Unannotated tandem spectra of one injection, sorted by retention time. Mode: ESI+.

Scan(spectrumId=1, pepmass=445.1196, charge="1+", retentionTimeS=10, mass_to_charge=[429.0880, 341.0854, 200.2034, 270.2220, 130.8976, 342.9821, 352.9422, 120.1007, 409.3259, 130.8823, 130.9380, 130.9307, 195.8035, 130.9522, 131.0210, 130.9653, 172.9408, 130.8699, 341.1336, 348.9149, 130.9977, 323.3063], rel=[100, 47, 19, 16, 16, 15, 13, 12, 11, 11, 10, 9, 9, 8, 8, 8, 8, 8, 8, 7, 7, 7])

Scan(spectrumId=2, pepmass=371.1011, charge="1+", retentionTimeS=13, mass_to_charge=[355.0695, 341.0737, 200.2033, 352.9301, 342.9898, 270.2130, 340.9692, 120.0953, 130.9705, 130.8688, 94.8898, 130.8991, 172.9364, 130.9336, 195.8217, 130.9813, 93.8961, 156.8598, 323.3034, 130.8796, 131.0028, 142.9231], rel=[100, 40, 17, 17, 15, 13, 12, 12, 12, 10, 9, 9, 9, 9, 8, 8, 8, 8, 7, 7, 7, 7])

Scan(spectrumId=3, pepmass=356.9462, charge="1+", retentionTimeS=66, mass_to_charge=[236.9975, 164.9200, 258.9797, 341.0434, 338.9353, 158.9124, 200.2012, 130.9231, 130.9299, 343.0080, 270.2242, 287.0055, 131.0295, 130.8865, 93.8595, 168.0751, 130.9845, 130.9416, 170.9737, 130.9990, 323.3693, 323.2687], rel=[100, 59, 57, 18, 14, 8, 6, 5, 5, 4, 4, 4, 4, 4, 3, 3, 3, 3, 3, 3, 3, 3])

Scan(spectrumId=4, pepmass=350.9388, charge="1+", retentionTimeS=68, mass_to_charge=[252.9717, 158.9124, 341.0673, 230.9898, 270.1924, 200.2024, 130.8983, 343.0046, 120.0860, 130.8922, 307.0416, 130.9513, 195.7935, 130.9804, 168.0750, 130.8646, 93.8638, 130.8757, 172.9237, 130.9642, 131.0052, 130.9238], rel=[100, 52, 39, 23, 16, 14, 12, 12, 11, 11, 10, 10, 9, 9, 9, 9, 8, 8, 7, 7, 7, 7])

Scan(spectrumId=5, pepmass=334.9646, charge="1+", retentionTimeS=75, mass_to_charge=[236.9977, 190.9896, 215.0159, 191.0637, 130.9662, 200.2013, 130.8592, 191.0441, 130.9048, 190.9263, 130.8989, 195.7909, 168.0690, 270.2060, 130.8469, 190.8652, 191.0840, 130.9283, 172.9358, 323.0812, 120.0978, 191.1041], rel=[100, 58, 46, 13, 13, 13, 12, 12, 11, 11, 10, 9, 9, 9, 8, 8, 8, 8, 8, 7, 7, 7])

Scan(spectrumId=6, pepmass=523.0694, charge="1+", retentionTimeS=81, mass_to_charge=[443.1113, 182.0806, 341.0295, 466.8629, 200.2023, 130.9878, 130.9985, 363.1555, 474.9221, 130.8947, 130.8894, 130.9309, 348.9249, 342.9985, 341.0872, 195.8468, 323.2869, 131.0673, 191.7680, 131.0233, 323.1684, 340.9174], rel=[100, 29, 29, 14, 11, 9, 8, 8, 7, 6, 6, 6, 6, 5, 5, 5, 5, 5, 5, 5, 5, 4])

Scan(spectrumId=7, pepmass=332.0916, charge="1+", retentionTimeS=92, mass_to_charge=[314.0803, 270.2032, 200.1996, 120.0905, 130.9270, 130.8871, 130.9112, 172.9319, 94.8864, 323.2800, 130.9777, 130.9396, 131.0508, 170.9619, 322.9643, 131.0237, 313.9640, 93.8627, 131.0319, 271.0706, 195.8769, 131.9432], rel=[100, 16, 15, 14, 11, 10, 9, 8, 8, 7, 7, 7, 6, 6, 6, 6, 5, 5, 5, 5, 4, 4])

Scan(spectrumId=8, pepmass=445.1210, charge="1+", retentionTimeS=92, mass_to_charge=[429.0883, 341.0591, 130.8679, 200.1986, 343.0104, 341.0150, 130.8755, 130.9012, 130.9481, 130.9126, 359.0254, 323.3839, 130.9870, 270.2080, 348.9213, 168.0757, 352.9158, 130.8253, 409.2974, 130.9249, 120.0921, 130.9360], rel=[100, 43, 16, 15, 14, 13, 11, 11, 10, 10, 10, 9, 9, 9, 9, 9, 8, 8, 8, 8, 8, 7])

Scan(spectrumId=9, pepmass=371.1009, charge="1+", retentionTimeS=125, mass_to_charge=[355.0690, 341.0628, 130.9118, 200.1982, 130.9417, 131.0461, 130.8786, 131.0007, 130.9761, 323.3354, 343.0105, 143.0227, 323.2381, 130.8922, 341.1723, 168.0758, 195.8208, 348.9252, 93.8746, 142.9666, 325.9802, 323.1558], rel=[100, 29, 11, 10, 9, 7, 7, 7, 7, 6, 6, 6, 6, 6, 6, 6, 5, 5, 5, 5, 4, 4])

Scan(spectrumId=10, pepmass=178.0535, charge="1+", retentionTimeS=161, mass_to_charge=[105.0331, 162.0543, 54.8942, 54.8975, 70.9211, 54.9060, 130.9820, 131.0284, 130.9080, 54.9091, 130.9425, 54.9181, 130.9999, 93.8678, 120.0897, 131.0730, 130.9302, 93.8610, 143.0147, 54.9029, 130.8707, 93.8892], rel=[100, 31, 18, 18, 16, 14, 12, 11, 11, 11, 10, 10, 9, 9, 9, 9, 8, 8, 7, 7, 7, 7])

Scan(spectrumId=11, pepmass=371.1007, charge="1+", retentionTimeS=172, mass_to_charge=[355.0694, 341.0568, 270.2144, 195.7663, 352.9337, 342.9996, 200.1975, 130.9317, 130.9847, 341.0942, 130.9752, 120.0948, 94.8900, 130.9597, 195.8448, 142.9237, 130.8971, 340.9765, 131.0780, 172.9360, 130.9082, 131.0353], rel=[100, 27, 15, 14, 12, 12, 12, 11, 9, 9, 8, 8, 8, 7, 6, 6, 6, 6, 6, 6, 6, 6])

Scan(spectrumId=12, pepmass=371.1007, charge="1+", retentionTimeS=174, mass_to_charge=[355.0689, 341.0486, 130.9357, 200.1987, 93.8649, 342.9976, 130.8918, 323.3954, 341.1518, 195.7781, 352.9431, 130.9068, 130.9896, 130.9690, 93.8797, 195.8535, 343.0849, 143.0232, 131.0841, 120.1077, 131.0347, 323.2268], rel=[100, 37, 14, 14, 11, 10, 9, 9, 9, 7, 7, 7, 7, 6, 6, 6, 6, 6, 5, 5, 5, 5])

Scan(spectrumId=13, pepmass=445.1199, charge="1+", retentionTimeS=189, mass_to_charge=[429.0880, 357.0539, 341.0805, 200.1957, 342.9914, 195.7896, 130.9953, 130.9404, 401.0438, 359.0312, 353.1997, 130.8930, 130.9500, 143.0193, 195.8727, 130.8980, 323.3012, 130.9823, 130.9777, 131.0639, 130.9180, 341.0388], rel=[100, 35, 34, 11, 11, 10, 10, 9, 8, 7, 6, 6, 6, 6, 6, 6, 6, 6, 6, 5, 5, 5])

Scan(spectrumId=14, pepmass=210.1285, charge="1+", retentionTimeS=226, mass_to_charge=[192.0951, 193.1015, 191.0891, 200.1966, 130.9448, 54.9021, 54.8930, 54.8968, 130.9866, 130.9010, 54.9201, 190.9875, 54.9084, 130.9263, 54.9048, 93.8707, 130.9978, 131.0114, 143.0070, 195.7897, 70.9212, 191.0105], rel=[100, 42, 18, 7, 6, 5, 5, 5, 4, 4, 4, 4, 4, 4, 4, 4, 4, 4, 3, 3, 3, 3])

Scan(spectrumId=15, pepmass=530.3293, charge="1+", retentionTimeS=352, mass_to_charge=[417.2450, 399.2341, 512.3184, 271.1764, 253.1655, 341.0776, 466.8330, 482.3072, 270.1864, 384.2617, 200.1947, 195.8031, 494.3047, 342.9848, 474.9025, 225.1217], rel=[100, 20, 15, 12, 11, 8, 4, 4, 4, 3, 3, 3, 3, 3, 2, 2])

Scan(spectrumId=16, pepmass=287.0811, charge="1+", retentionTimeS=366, mass_to_charge=[177.0670, 200.1937, 131.0123, 93.8655, 195.8154, 195.8948, 173.0574, 130.9683, 143.0211, 269.1891, 131.0680, 93.8919, 195.7949, 195.7783, 195.9792, 269.1520, 93.8824, 93.9069, 168.0676, 93.9428, 131.0567, 131.0234], rel=[100, 7, 6, 6, 6, 6, 6, 5, 5, 5, 5, 4, 4, 4, 4, 4, 4, 4, 4, 3, 3, 3])

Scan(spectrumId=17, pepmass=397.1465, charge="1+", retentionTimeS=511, mass_to_charge=[325.1256, 341.0963, 200.1948, 352.9395, 342.9836, 195.8592, 270.2243, 130.9639, 341.1929, 195.7766, 131.0499, 130.9705, 131.0835, 120.1004, 195.8147, 156.8652, 131.0630, 130.9805, 168.0625, 323.3529, 195.9404, 130.9930], rel=[100, 26, 10, 9, 9, 8, 8, 8, 6, 6, 6, 6, 6, 6, 5, 5, 5, 5, 5, 5, 5, 5])

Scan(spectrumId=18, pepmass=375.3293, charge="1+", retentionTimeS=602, mass_to_charge=[313.2368, 211.2057, 341.1121, 200.1891, 130.9911, 343.0010, 131.0447, 270.2072, 352.9228, 195.7837, 120.0924, 93.8782, 93.9039, 137.1320, 195.8590, 93.8922, 123.1160, 131.1150, 195.9378, 94.8879, 130.9695, 341.0571], rel=[100, 25, 12, 5, 5, 5, 4, 4, 4, 4, 4, 3, 3, 3, 3, 3, 3, 3, 3, 3, 2, 2])

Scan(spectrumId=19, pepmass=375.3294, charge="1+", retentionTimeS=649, mass_to_charge=[313.2368, 341.1307, 211.2048, 341.0984, 343.0059, 200.1906, 270.2173, 352.9369, 195.7830, 93.8657, 93.8917, 120.0972, 195.8150, 131.0717, 131.0022, 195.8933, 131.0327, 323.6818, 130.9629, 195.8641, 131.0201, 131.0169], rel=[100, 36, 16, 16, 16, 14, 13, 12, 12, 12, 11, 11, 10, 10, 9, 9, 9, 8, 8, 8, 8, 8])

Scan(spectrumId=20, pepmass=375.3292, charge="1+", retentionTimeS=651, mass_to_charge=[313.2369, 341.1164, 211.2054, 130.9842, 200.1884, 195.7953, 130.9405, 270.1734, 131.0180, 131.0592, 143.0072, 93.8825, 195.8752, 120.0788, 131.1013, 131.0065, 342.9771, 352.8900, 131.0426, 130.9511, 343.0180, 93.8679], rel=[100, 50, 23, 16, 15, 14, 13, 12, 11, 11, 10, 10, 10, 10, 10, 10, 10, 10, 9, 9, 9, 9])

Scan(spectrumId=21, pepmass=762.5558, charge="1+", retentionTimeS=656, mass_to_charge=[745.5284, 341.1245, 672.2478, 466.8371, 200.1870, 571.5964, 342.9842, 474.9300, 195.8151, 270.1909, 571.7026, 195.7846, 683.8899, 352.8932, 195.8658, 341.2383, 571.7944, 571.9042, 341.0175, 634.0538, 287.2579, 444.0840], rel=[100, 45, 31, 21, 17, 17, 16, 12, 12, 12, 11, 11, 11, 11, 10, 9, 9, 9, 8, 8, 8, 8])

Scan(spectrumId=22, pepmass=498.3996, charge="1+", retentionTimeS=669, mass_to_charge=[481.3727, 341.1517, 466.8402, 341.1086, 131.0133, 342.9855, 327.2001, 195.8961, 474.9232, 200.1882, 195.7947, 195.8155, 341.0037, 168.0637, 195.7783, 130.9687, 195.9680, 130.9927, 131.0689, 143.0121, 131.0470, 131.0572], rel=[100, 10, 9, 8, 6, 5, 5, 4, 4, 4, 4, 4, 4, 4, 3, 3, 3, 3, 3, 3, 3, 3])

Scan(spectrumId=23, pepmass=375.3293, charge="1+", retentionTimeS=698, mass_to_charge=[313.2365, 341.1183, 270.2071, 200.1889, 211.2051, 93.8577, 352.9219, 342.9900, 195.7776, 131.0690, 120.0920, 94.8874, 195.9667, 93.8631, 131.0111, 195.8873, 93.8823, 93.8689, 195.7928, 168.0664, 93.9075, 130.9869], rel=[100, 53, 22, 22, 21, 20, 20, 18, 17, 17, 15, 15, 14, 14, 13, 13, 13, 12, 12, 12, 11, 11])

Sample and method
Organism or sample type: Homo sapiens
Mass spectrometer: LTQ Orbitrap
Material: urine
Method: positive ionization, DDA, LTQ Orbitrap
Time: 48 h
Treatment: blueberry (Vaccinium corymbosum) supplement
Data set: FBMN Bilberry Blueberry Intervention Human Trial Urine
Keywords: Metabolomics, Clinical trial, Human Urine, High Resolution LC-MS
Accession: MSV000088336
